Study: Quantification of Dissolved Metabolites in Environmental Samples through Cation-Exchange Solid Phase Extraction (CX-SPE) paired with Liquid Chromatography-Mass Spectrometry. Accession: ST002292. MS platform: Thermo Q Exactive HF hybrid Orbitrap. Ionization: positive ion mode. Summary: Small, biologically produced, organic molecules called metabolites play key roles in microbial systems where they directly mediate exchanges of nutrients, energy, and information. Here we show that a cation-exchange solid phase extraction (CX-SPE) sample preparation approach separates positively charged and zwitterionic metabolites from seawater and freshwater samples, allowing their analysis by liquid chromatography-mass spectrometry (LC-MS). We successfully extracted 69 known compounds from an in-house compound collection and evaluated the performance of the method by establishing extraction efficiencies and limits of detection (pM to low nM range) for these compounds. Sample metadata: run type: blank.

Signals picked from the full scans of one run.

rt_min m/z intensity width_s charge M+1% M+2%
12.68 374.195 2.5e4 11 - - -
12.68 521.180 2.4e4 9 - - -
12.68 378.111 2.2e4 14 - - -
12.68 457.087 1.8e4 13 - - -
12.68 167.093 1.7e4 115 - - -
12.68 497.095 1.7e4 6 - - -
12.68 400.093 1.6e4 12 - - -
12.68 149.060 1.5e4 40 - - -
12.68 135.102 1.5e4 10 - - -
12.70 432.238 1.6e4 51 - - -
12.70 302.305 1.3e4 30 - - -
12.71 167.023 8.2e4 15 - - -
12.71 127.025 3.8e4 16 - - -
12.71 184.980 2.0e4 19 - - -
12.73 216.995 4.5e4 17 - - -
12.73 294.969 2.6e4 18 - - -
12.73 246.964 1.9e4 14 - - -
12.73 175.098 1.5e4 47 - - -
12.74 238.976 3.1e4 13 - - -
12.74 216.097 2.2e4 8 - - -
12.76 137.071 1.5e4 94 - - -
12.76 150.113 1.4e4 23 - - -
12.79 105.045 7.1e4 12 - - -
12.79 180.102 1.5e4 64 - - -
12.81 466.991 1.5e4 59 - - -
12.83 397.974 1.5e4 56 - - -
12.83 352.047 1.3e4 22 - - -
12.84 213.094 2.3e4 42 - - -
12.84 186.912 2.0e4 87 - - -
12.86 150.128 1.4e4 20 - - -
12.89 378.863 1.4e4 11 - - -
12.91 139.098 1.5e4 33 - - -
12.91 356.881 1.5e4 32 - - -
12.93 137.984 1.4e4 16 - - -
12.96 105.045 6.4e4 4 - - -
12.96 296.918 1.9e4 90 - - -
12.96 141.102 1.4e4 38 - - -
12.98 262.900 1.4e4 10 - - -
12.99 298.909 1.4e4 65 - - -
13.04 274.910 8.2e4 103 - - -
13.04 340.882 3.4e4 84 - - -
13.04 296.052 3.4e4 77 - - -
13.06 292.876 3.2e4 86 - - -
13.06 250.892 2.7e4 99 - - -
13.06 412.390 1.8e4 81 - - -
13.08 102.075 1.5e4 31 - - -
13.09 78.956 4.1e4 225 - - -
13.09 109.102 1.6e4 101 - - -
13.11 105.045 6.6e4 9 - - -
13.11 226.905 2.0e4 87 - - -
13.11 678.996 1.4e4 21 - - -
13.13 184.920 1.9e4 96 - - -
13.13 402.883 1.8e4 96 - - -
13.14 250.025 1.7e4 33 - - -
13.14 290.884 1.7e4 74 - - -
13.14 209.154 1.5e4 74 - - -
13.14 335.978 1.5e4 74 - - -
13.14 120.941 1.3e4 70 - - -
13.16 454.878 1.5e4 9 - - -
13.19 178.993 1.7e4 30 - - -
13.19 200.975 1.6e4 9 - - -
13.21 105.045 6.3e4 13 - - -
13.23 202.922 1.8e4 105 - - -
13.24 336.862 1.4e4 14 - - -
13.24 256.264 1.3e4 17 - - -
13.28 107.967 1.3e4 26 - - -
13.31 140.986 4.4e4 80 - - -
13.31 192.138 4.2e4 35 - - -
13.31 242.223 1.5e4 77 - - -
13.31 101.035 1.4e4 9 - - -
13.33 126.970 2.1e4 46 - - -
13.33 402.016 1.5e4 76 - - -
13.34 162.929 1.3e4 29 - - -
13.34 164.107 1.3e4 38 - - -
13.38 105.045 5.7e4 11 - - -
13.38 71.050 1.3e4 19 - - -
13.38 198.950 1.3e4 19 - - -
13.41 275.091 1.7e4 20 - - -
13.41 332.869 1.6e4 46 - - -
13.45 101.079 1.4e4 14 - - -
13.49 102.075 1.3e4 10 - - -
13.51 540.211 1.8e4 82 - - -
13.53 397.974 1.4e4 41 - - -
13.56 84.081 1.3e4 15 - - -
13.58 162.929 1.6e4 20 - - -
13.58 380.874 1.6e4 77 - - -
13.59 452.881 9.0e4 108 - - -
13.59 454.878 1.4e4 53 - - -
13.59 452.322 1.4e4 78 - - -
13.61 116.028 1.3e4 73 - - -
13.63 89.060 1.4e4 86 - - -
13.63 175.098 1.3e4 42 - - -
13.64 105.045 6.2e4 8 - - -
13.64 318.900 2.4e4 82 - - -
13.64 67.030 1.4e4 17 - - -
13.64 447.347 1.3e4 41 - - -
13.66 97.065 1.4e4 82 - - -
13.66 96.958 1.3e4 62 - - -
13.66 432.862 1.3e4 38 - - -
13.68 229.199 1.3e4 10 - - -
13.71 227.128 1.4e4 40 - - -
13.71 137.984 1.3e4 26 - - -
13.71 251.978 1.3e4 24 - - -
13.72 186.944 6.5e4 106 - - -
13.72 146.926 1.6e4 96 - - -
13.72 329.280 1.3e4 44 - - -
13.74 544.806 1.6e4 46 - - -
13.76 145.097 1.4e4 21 - - -
13.77 105.045 6.0e4 13 - - -
13.77 275.278 1.4e4 54 - - -
13.81 168.113 1.6e4 125 - - -
13.81 165.071 1.4e4 19 - - -
13.81 228.123 1.4e4 50 - - -
13.81 376.900 1.4e4 30 - - -
13.82 135.067 1.4e4 18 - - -
13.82 181.170 1.3e4 30 - - -
13.82 274.057 1.3e4 89 - - -
13.87 292.908 1.8e4 93 - - -
13.87 334.961 1.4e4 15 - - -
13.87 285.229 1.4e4 36 - - -
13.89 536.864 2.0e4 75 - - -
13.90 438.842 5.4e4 84 1 26 -
13.90 373.946 1.7e4 45 - - -
13.90 510.840 1.6e4 79 - - -
13.90 466.990 1.4e4 39 - - -
13.92 209.154 1.4e4 32 - - -
13.94 335.945 2.2e4 95 - - -
13.97 275.091 1.5e4 42 - - -
13.99 213.094 1.9e4 33 - - -
13.99 545.999 1.6e4 94 - - -
13.99 460.824 1.4e4 59 - - -
14.00 496.871 2.3e4 75 - - -
14.00 130.958 1.5e4 89 - - -
14.00 186.953 1.5e4 9 - - -
14.02 380.900 1.3e4 23 - - -
14.08 226.937 2.9e4 102 - - -
14.08 376.938 1.4e4 65 - - -
14.08 412.889 1.3e4 35 - - -
14.08 290.884 1.3e4 15 - - -
14.08 522.824 1.3e4 46 - - -
14.15 346.982 1.8e4 177 - - -
14.16 453.881 2.1e4 84 - - -
14.16 362.898 1.5e4 47 - - -
14.16 162.929 1.4e4 33 - - -
14.18 275.978 1.3e4 24 - - -
14.20 422.866 2.6e4 107 - - -
14.20 165.991 1.8e4 88 - - -
14.20 440.839 1.5e4 20 - - -
14.20 304.176 1.5e4 15 - - -
14.20 227.127 1.5e4 34 - - -
14.20 396.916 1.3e4 19 - - -
14.21 351.938 6.1e4 65 - - -
14.21 418.893 3.4e4 81 - - -
14.21 352.922 2.1e4 68 - - -
14.21 108.045 1.9e4 21 - - -
14.21 378.875 1.8e4 62 - - -
14.21 120.081 1.8e4 18 - - -
14.21 113.046 1.7e4 162 - - -
14.21 373.946 1.6e4 20 - - -
14.21 140.143 1.3e4 32 - - -
14.21 86.097 1.3e4 6 - - -
14.23 96.056 6.7e4 17 - - -
14.23 120.056 3.5e4 15 - - -
14.23 126.078 2.8e4 198 - - -
14.23 70.041 2.3e4 19 - - -
14.23 97.051 2.0e4 9 - - -
14.23 122.060 1.6e4 190 - - -
14.23 98.097 1.3e4 12 - - -
14.23 492.324 1.3e4 12 - - -
14.25 212.075 4.8e4 15 - - -
14.25 106.066 1.9e4 11 - - -
14.25 84.081 1.6e4 36 - - -
14.26 329.280 1.5e4 23 - - -
14.26 300.924 1.3e4 14 - - -
14.28 95.044 1.4e4 25 - - -
14.33 109.102 1.6e4 265 - - -
14.33 141.102 1.4e4 44 - - -
14.33 89.060 1.3e4 19 - - -
14.34 230.916 2.8e4 46 - - -
14.34 113.091 1.6e4 14 - - -
14.34 213.094 1.5e4 10 - - -
14.34 722.510 1.4e4 79 - - -
14.34 102.034 1.3e4 17 - - -
14.36 199.001 1.7e4 29 - - -
14.38 214.984 2.2e4 96 - - -
14.38 115.964 2.2e4 77 - - -
14.38 164.971 1.9e4 74 - - -
14.38 224.128 1.5e4 72 - - -
14.38 460.824 1.3e4 6 - - -
14.38 142.098 1.3e4 49 - - -
14.39 442.274 1.5e4 42 - - -
14.41 181.034 7.1e4 331 - - -
14.41 139.988 6.0e4 99 - - -
14.41 196.941 2.4e4 18 - - -
14.42 156.949 4.1e4 19 - - -
14.42 239.149 1.6e4 16 - - -
14.42 200.968 1.5e4 73 - - -
14.42 127.062 1.4e4 37 - - -
14.42 96.958 1.3e4 45 - - -
14.44 137.071 1.4e4 80 - - -
14.46 97.065 1.4e4 34 - - -
14.46 152.047 1.4e4 11 - - -
14.47 134.967 2.3e4 17 - - -
14.47 62.049 1.6e4 76 - - -
14.49 193.002 5.2e4 82 - - -
14.51 178.986 4.4e4 77 - - -
14.51 208.934 2.8e4 49 - - -
14.51 222.879 1.5e4 51 - - -
14.51 135.067 1.4e4 53 - - -
14.51 181.170 1.3e4 6 - - -
14.52 166.916 2.5e4 49 - - -
14.52 298.880 1.7e4 9 - - -
14.54 276.898 2.2e4 23 - - -
14.54 209.154 1.5e4 26 - - -
14.55 556.797 1.5e4 11 - - -
14.57 101.035 1.4e4 47 - - -
14.60 186.953 1.7e4 62 - - -
14.62 199.998 1.3e4 15 - - -
14.64 165.071 1.5e4 51 - - -
14.64 431.895 1.4e4 56 - - -
14.65 256.264 1.4e4 38 - - -
14.67 306.852 7.2e4 33 - - -
14.67 180.895 5.3e4 59 - - -
14.67 353.917 3.4e4 50 - - -
14.67 194.997 2.2e4 74 - - -
14.67 220.887 2.1e4 75 - - -
14.67 376.008 2.0e4 79 - - -
14.67 432.238 1.5e4 84 - - -
14.67 179.126 1.5e4 28 - - -
14.67 176.140 1.4e4 63 - - -
14.67 452.322 1.4e4 16 - - -
14.67 168.069 1.4e4 19 - - -
14.67 466.991 1.3e4 12 - - -
14.67 170.097 1.3e4 49 - - -
14.68 207.018 5.3e4 88 - - -
14.68 156.991 4.3e4 102 - - -
14.68 229.199 1.5e4 81 - - -
14.70 157.134 1.7e4 151 - - -
14.72 358.873 6.3e4 54 - - -
14.72 183.965 5.1e4 32 - - -
14.72 144.934 2.4e4 35 - - -
14.72 438.829 2.2e4 25 - - -
14.72 181.011 2.0e4 18 - - -
14.72 303.902 1.9e4 34 - - -
14.72 180.982 1.8e4 67 - - -
14.72 158.986 1.7e4 91 - - -
14.72 591.403 1.7e4 17 - - -
14.72 98.985 1.5e4 22 - - -
14.72 169.002 1.5e4 58 - - -
14.72 384.221 1.3e4 44 - - -
14.72 181.170 1.3e4 22 - - -
14.73 404.820 4.4e4 24 - - -
14.73 473.976 4.1e4 26 - - -
14.73 340.866 3.4e4 25 - - -
14.73 141.983 2.9e4 80 - - -
14.73 252.138 2.5e4 11 - - -
14.73 92.071 2.5e4 391 - - -
14.73 209.013 2.4e4 75 - - -
14.73 264.884 2.3e4 25 - - -
14.73 313.996 1.8e4 41 - - -
14.73 372.962 1.7e4 46 - - -
14.73 228.123 1.5e4 33 - - -
14.73 285.229 1.5e4 18 - - -
14.73 312.041 1.4e4 25 - - -
14.73 136.112 1.4e4 13 - - -
14.73 113.091 1.4e4 64 - - -
14.75 354.027 7.1e4 38 - - -
14.75 502.785 3.5e4 21 - - -
14.75 278.862 3.0e4 26 - - -
14.75 446.929 1.8e4 21 - - -
14.75 524.768 1.7e4 22 - - -
14.75 398.811 1.6e4 16 - - -
14.75 504.763 1.6e4 7 - - -
14.75 221.008 1.5e4 11 - - -
14.75 352.260 1.3e4 19 - - -
14.76 382.837 8.4e4 21 - - -
14.76 456.840 4.7e4 28 - - -
14.76 137.983 4.3e4 26 - - -
14.76 460.813 3.0e4 12 - - -
14.76 257.933 2.8e4 22 - - -
14.76 215.082 2.7e4 10 - - -
14.76 240.906 2.3e4 24 - - -
14.76 300.844 2.1e4 28 - - -
14.76 500.804 2.0e4 36 - - -
14.76 426.801 1.9e4 26 - - -
14.76 180.109 1.8e4 196 - - -
14.76 458.820 1.7e4 19 - - -
14.76 108.081 1.3e4 45 - - -
14.78 478.822 4.9e4 23 - - -
14.78 451.885 4.0e4 27 - - -
14.78 224.979 3.8e4 45 - - -
14.78 158.913 2.7e4 33 - - -
14.78 593.925 1.8e4 21 - - -
14.78 115.051 1.6e4 133 - - -
14.78 141.066 1.5e4 23 - - -
14.78 175.098 1.5e4 26 - - -
14.78 210.930 1.3e4 15 - - -
14.78 458.836 1.3e4 15 - - -
14.80 296.045 4.6e4 37 - - -
14.80 222.911 2.9e4 65 - - -
14.80 121.029 1.5e4 57 - - -
14.83 329.280 1.3e4 33 - - -
14.87 103.956 1.9e4 289 - - -
14.87 322.826 1.5e4 30 - - -
14.87 277.958 1.4e4 14 - - -
14.87 164.107 1.4e4 32 - - -
14.87 618.773 1.3e4 17 - - -
14.88 449.905 3.8e4 59 - - -
14.88 436.850 2.1e4 53 - - -
14.88 596.791 2.0e4 45 - - -
14.88 102.075 1.4e4 38 - - -
14.90 223.945 2.9e4 53 - - -
14.90 244.024 2.6e4 38 - - -
14.90 377.917 2.1e4 66 - - -
14.90 213.094 2.0e4 32 - - -
14.90 280.895 1.6e4 23 - - -
14.90 217.107 1.4e4 14 - - -
14.90 304.176 1.4e4 35 - - -
14.90 594.812 1.4e4 19 - - -
14.91 176.140 1.4e4 24 - - -
14.93 202.997 3.1e4 32 - - -
14.93 144.113 2.4e4 46 - - -
14.93 444.950 1.5e4 24 - - -
14.93 722.510 1.3e4 27 - - -
14.95 220.916 5.2e4 32 - - -
14.95 346.844 1.8e4 35 - - -
14.95 198.017 1.4e4 20 - - -
14.95 90.056 1.3e4 44 - - -
14.96 95.044 1.4e4 29 - - -
14.98 270.885 4.5e4 90 - - -
14.98 310.877 2.4e4 110 - - -
14.99 476.843 5.3e4 98 1 23 -
14.99 454.861 4.9e4 76 - - -
14.99 348.962 2.4e4 34 - - -
14.99 227.175 2.4e4 288 - - -
14.99 143.082 1.6e4 92 - - -
14.99 442.858 1.5e4 10 - - -
14.99 398.865 1.4e4 35 - - -
15.03 452.322 1.3e4 10 - - -
15.05 101.035 1.3e4 27 - - -
15.11 96.056 6.6e4 24 - - -
15.11 89.060 1.4e4 84 - - -
15.13 112.062 9.4e4 15 - - -
15.13 120.056 4.1e4 15 - - -
15.13 70.041 2.5e4 16 - - -
15.13 145.097 1.5e4 19 - - -
15.14 241.155 1.6e4 167 - - -
15.14 144.081 1.5e4 19 - - -
15.14 142.004 1.3e4 7 - - -
15.16 97.051 2.2e4 23 - - -
15.16 84.081 1.7e4 38 - - -
15.16 556.796 1.6e4 50 - - -
15.16 115.051 1.3e4 22 - - -
15.19 442.275 1.5e4 12 - - -
15.19 148.112 1.4e4 100 - - -
15.19 113.046 1.4e4 41 - - -
15.21 149.060 1.4e4 145 - - -
15.22 313.996 1.7e4 20 - - -
15.22 102.075 1.3e4 14 - - -
15.22 127.050 1.3e4 67 - - -
15.24 105.045 5.9e4 99 - - -
15.24 170.118 2.1e4 378 - - -
15.24 136.076 1.5e4 116 - - -
15.24 146.118 1.4e4 13 - - -
15.26 173.017 1.3e4 8 - - -
15.27 447.347 1.4e4 54 - - -
15.29 217.107 1.4e4 39 - - -
15.29 96.958 1.3e4 14 - - -
15.29 329.280 1.3e4 26 - - -
15.34 142.996 1.6e4 28 - - -
15.34 140.143 1.3e4 26 - - -
15.34 127.062 1.3e4 9 - - -
15.34 142.004 1.3e4 12 - - -
15.35 145.097 1.3e4 15 - - -
15.37 181.012 1.3e4 15 - - -
15.44 213.094 1.6e4 15 - - -
15.44 176.139 1.4e4 38 - - -
15.44 142.098 1.4e4 42 - - -
15.44 141.102 1.3e4 14 - - -
15.45 209.154 1.6e4 43 - - -
15.48 137.071 1.3e4 26 - - -
15.53 98.097 1.4e4 36 - - -
15.55 432.238 1.4e4 23 - - -
15.58 105.045 4.8e4 6 - - -
15.58 480.815 1.6e4 82 - - -
15.60 278.903 1.8e4 316 - - -
15.63 376.938 1.6e4 65 - - -
15.63 452.322 1.4e4 25 - - -
15.63 105.074 1.4e4 20 - - -
15.63 202.922 1.3e4 15 - - -
15.63 285.229 1.3e4 48 - - -
15.65 545.999 1.5e4 22 - - -
15.65 334.961 1.4e4 48 - - -
15.66 105.045 5.4e4 24 - - -
15.66 256.059 1.5e4 132 - - -
15.66 229.199 1.4e4 18 - - -
15.68 492.324 1.5e4 66 - - -
15.68 141.114 1.3e4 7 - - -
15.71 97.065 1.4e4 145 - - -
15.74 199.980 1.4e4 26 - - -
